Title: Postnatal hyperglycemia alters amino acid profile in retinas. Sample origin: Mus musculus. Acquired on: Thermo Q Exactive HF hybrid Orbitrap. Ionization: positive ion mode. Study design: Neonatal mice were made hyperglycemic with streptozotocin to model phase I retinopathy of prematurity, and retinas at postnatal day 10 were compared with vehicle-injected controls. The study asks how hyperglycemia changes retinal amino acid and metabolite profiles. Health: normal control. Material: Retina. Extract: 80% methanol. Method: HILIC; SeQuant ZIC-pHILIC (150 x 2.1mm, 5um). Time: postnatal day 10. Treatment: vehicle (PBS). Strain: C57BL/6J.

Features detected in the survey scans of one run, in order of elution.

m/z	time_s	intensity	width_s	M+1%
268.8930	1399	9.8e4	207	-
204.9129	1400	5.4e4	223	-
270.8844	1400	3.6e4	131	-
119.0398	1421	9.9e4	190	-
226.9042	1423	4.2e4	225	-
250.0507	1437	4.2e4	133	-
643.8383	1454	3.7e4	41	-
674.8385	1455	7.6e4	42	-
579.8653	1455	7.3e4	46	-
537.8740	1455	4.6e4	46	-
128.9800	1460	1.5e5	4	-
128.9268	1461	2.0e5	9	-
128.9797	1467	3.2e5	7	-
128.9268	1468	4.3e5	15	-
705.8389	1468	9.6e4	40	-
758.8210	1468	6.6e4	38	-
789.8211	1468	6.1e4	38	-
873.8036	1468	4.7e4	30	-
166.9747	1468	4.5e4	30	-
530.8285	1468	4.3e4	44	-
915.7943	1468	3.6e4	35	-
169.9797	1470	8.8e4	20	-
104.0086	1471	1.3e5	24	-
256.0584	1471	8.0e4	30	-
402.8819	1472	3.2e5	25	5
147.9979	1472	2.5e5	24	-
632.8475	1472	1.9e5	42	-
424.8638	1472	1.4e5	38	-
446.8458	1472	1.4e5	46	7
694.8478	1472	1.2e5	39	11
570.8469	1472	8.7e4	44	-
212.0324	1472	8.4e4	27	-
190.9535	1472	6.6e4	20	-
590.8563	1472	5.9e4	42	-
359.2398	1472	5.8e4	62	21
831.8125	1472	4.4e4	35	26
252.9277	1473	2.6e5	17	-
442.9004	1473	2.6e5	18	8
464.8824	1473	2.5e5	24	7
548.8649	1473	2.4e5	40	-
380.8740	1473	2.2e5	38	5
486.8644	1473	1.6e5	39	8
800.8123	1473	1.0e5	39	-
314.9021	1473	8.3e4	22	-
778.8303	1473	8.2e4	41	14
747.8299	1473	7.9e4	37	-
842.8032	1473	6.6e4	35	-
508.8467	1473	5.1e4	45	-
592.8289	1473	4.3e4	42	-
685.8298	1473	4.1e4	35	-
862.8128	1473	3.6e4	39	-
811.8026	1475	3.6e4	33	-
208.9381	1476	4.5e5	20	-
610.8654	1476	1.9e5	37	-
716.8298	1476	1.5e5	39	15
486.8384	1476	6.3e4	46	-
527.8865	1476	4.0e4	20	-
234.0766	1477	2.6e5	45	7
884.7946	1477	7.9e4	38	-
168.9056	1477	7.6e4	24	-
654.8294	1477	7.2e4	42	-
552.8102	1477	6.0e4	45	-
968.7766	1477	5.3e4	37	-
601.8473	1477	4.1e4	42	-
738.8119	1477	4.0e4	39	-
676.8112	1477	3.6e4	41	-
234.8519	1477	3.5e4	22	-
128.9805	1479	2.7e5	21	-
128.8734	1479	5.4e4	5	-
663.8475	1480	1.0e5	40	-
621.8564	1480	9.7e4	44	-
140.9713	1480	6.0e4	39	-
926.7860	1480	4.7e4	32	-
727.8210	1480	3.7e4	38	-
128.9272	1485	2.2e5	7	-
732.8041	1492	4.1e4	7	-
629.8434	1492	3.8e4	9	-
334.8736	1493	9.3e4	13	-
542.8573	1493	7.7e4	11	-
356.8555	1493	7.5e4	11	-
564.8394	1493	4.5e4	8	-
648.8217	1493	3.6e4	10	-
250.8914	1495	3.0e5	11	-
290.8838	1495	1.4e5	10	-
396.8483	1495	4.3e4	11	-
312.8917	1496	1.3e5	11	-
396.8742	1496	9.0e4	10	-
228.9095	1496	4.8e4	14	-
374.8922	1496	4.3e4	13	-
290.9097	1496	3.7e4	13	-
306.8577	1497	8.6e4	9	-
350.8476	1497	7.3e4	9	-
86.9092	1497	7.1e4	28	-
558.8314	1497	5.6e4	9	-
372.8296	1497	5.0e4	9	-
266.8653	1499	2.3e5	9	-
84.9118	1499	1.9e5	29	-
328.8657	1499	8.8e4	9	-
412.8481	1499	5.8e4	9	-
574.8053	1499	5.2e4	9	-
200.8936	1500	3.9e5	10	-
322.8316	1500	6.6e4	10	-
428.8221	1500	4.7e4	10	-
244.8834	1500	4.6e4	11	-
366.8216	1500	4.5e4	10	-
202.8918	1500	4.1e4	10	-
306.8836	1500	3.9e4	11	-
282.8392	1502	2.0e5	10	-
122.9456	1502	1.3e5	27	-
590.7791	1502	4.5e4	9	-
344.8396	1503	9.4e4	10	-
80.9544	1503	9.2e4	26	-
444.7959	1503	5.8e4	9	-
606.7532	1503	5.7e4	8	-
382.7955	1503	5.4e4	9	-
338.8056	1503	4.6e4	10	-
284.8373	1503	3.8e4	10	-
506.7967	1503	3.5e4	10	-
94.9466	1509	1.6e5	13	-
660.6829	1510	3.8e4	20	-
162.8993	1515	4.1e5	42	-
216.8674	1516	4.1e5	38	-
94.9472	1518	2.0e5	14	-
218.8655	1519	7.8e4	39	-
622.7269	1519	6.9e4	55	-
522.7705	1519	6.5e4	55	-
262.8552	1519	3.9e4	39	-
176.9182	1520	2.5e5	7	-
398.7693	1520	5.9e4	34	-
94.9466	1522	2.9e5	7	-
178.9157	1522	6.2e4	15	-
96.9451	1522	5.2e4	23	-
238.8752	1523	4.2e5	22	3
260.8571	1523	1.9e5	38	-
380.7834	1523	5.8e4	20	-
236.8374	1523	5.4e4	20	-
375.2138	1523	5.0e4	44	-
476.7437	1524	4.3e5	20	5
538.7442	1524	3.8e5	20	6
298.8130	1524	2.8e5	39	-
414.7431	1524	2.4e5	18	-
370.7533	1524	2.2e5	18	-
360.8132	1524	1.6e5	38	-
576.7002	1524	1.1e5	22	-
300.8111	1524	8.1e4	36	-
460.7697	1524	7.5e4	36	-
422.8137	1524	6.6e4	39	-
318.7831	1524	6.0e4	20	-
514.6999	1524	5.6e4	18	-
362.8113	1524	4.2e4	38	-
342.8276	1524	4.1e4	20	-
642.6962	1524	3.9e4	20	-
140.9174	1526	2.1e5	25	-
178.8294	1526	6.5e4	20	-
638.7006	1527	3.2e5	22	9
176.8321	1527	2.8e5	22	-
98.9262	1527	1.3e5	25	-
322.8574	1527	1.2e5	35	-
738.6567	1527	1.2e5	22	17
676.6565	1527	1.2e5	23	-
416.7411	1527	9.4e4	18	-
372.7514	1527	8.9e4	21	-
838.6132	1527	7.0e4	22	-
452.6989	1527	5.2e4	20	-
280.8272	1527	5.1e4	21	-
840.6114	1527	4.5e4	23	35
516.6979	1527	3.8e4	15	-
176.9169	1528	2.8e5	15	-
198.9224	1528	9.5e4	53	-
288.0063	1528	9.3e4	50	-
194.8765	1528	7.8e4	36	13
678.6547	1528	6.7e4	22	-
354.7794	1528	5.7e4	55	-
578.6982	1528	5.7e4	18	-
250.8428	1528	4.6e4	35	-
96.9341	1528	4.6e4	28	-
94.9463	1529	2.5e5	8	-
179.8763	1529	7.1e4	21	-
776.6128	1529	5.4e4	26	38
243.9802	1531	1.9e5	47	-
172.9193	1531	4.5e4	36	-
94.9467	1532	3.2e5	9	-
94.9136	1534	2.4e5	8	-
94.9131	1537	1.4e5	15	-
94.9465	1545	4.4e4	14	-
606.7530	1554	4.0e4	17	-
444.7960	1556	3.8e4	15	-
282.8392	1559	1.3e5	17	-
344.8396	1559	6.3e4	18	-
234.8691	1561	4.2e4	21	-
200.8937	1563	2.1e5	19	-
328.8657	1563	4.3e4	21	-
322.8317	1563	3.6e4	18	-
266.8653	1564	1.1e5	21	-
178.9029	1567	4.5e4	37	-
209.0685	1567	3.6e4	59	-
184.9199	1568	1.8e5	39	-
218.8953	1568	6.6e4	43	-
306.8578	1568	3.8e4	21	-
290.8839	1574	3.7e4	44	-
250.8914	1577	1.0e5	46	-
284.8669	1577	3.6e4	47	-
312.8917	1578	4.1e4	44	-
